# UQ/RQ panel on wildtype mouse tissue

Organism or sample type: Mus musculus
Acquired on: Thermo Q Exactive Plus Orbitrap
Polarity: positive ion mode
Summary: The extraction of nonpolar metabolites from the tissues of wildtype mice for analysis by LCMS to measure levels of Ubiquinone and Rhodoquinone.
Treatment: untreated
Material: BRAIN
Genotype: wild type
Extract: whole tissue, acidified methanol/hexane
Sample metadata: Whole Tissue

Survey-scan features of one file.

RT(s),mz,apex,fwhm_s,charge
587,884.552,1.2e5,14,-
587,805.568,9.1e4,1,-
590,890.637,1.6e5,13,-
590,856.406,1.0e5,4,-
590,788.545,4.1e5,5,-
590,854.410,1.8e5,7,-
590,824.451,9.3e4,9,-
591,855.414,1.1e5,6,-
591,967.502,9.6e4,7,-
591,775.587,9.2e4,4,-
591,872.466,8.9e4,9,1
591,850.478,2.5e5,9,1
591,890.462,2.5e5,11,-
591,940.461,1.5e5,8,-
591,798.584,1.0e5,9,-
591,968.487,1.9e5,7,1
591,966.488,1.9e5,7,-
591,941.477,1.4e5,9,-
591,943.419,9.8e4,2,-
591,913.444,9.4e4,9,-
592,788.528,4.0e5,2,-
592,942.470,1.4e5,8,-
592,885.441,1.1e5,5,-
593,788.545,3.4e5,1,-
594,798.590,1.1e5,1,-
594,943.414,1.0e5,3,-
595,775.556,1.5e5,3,-
597,663.454,7.9e6,1,1
597,603.535,9.1e5,1,1
597,601.519,8.7e5,1,1
597,680.481,7.0e5,1,1
597,855.744,4.0e5,1,1
597,857.757,3.8e5,1,1
597,881.760,3.1e5,1,1
597,883.775,2.9e5,1,1
597,873.641,2.6e5,1,-
597,877.585,2.0e5,1,1
597,874.786,1.6e5,0,-
597,722.510,1.6e5,1,-
597,829.725,1.5e5,1,-
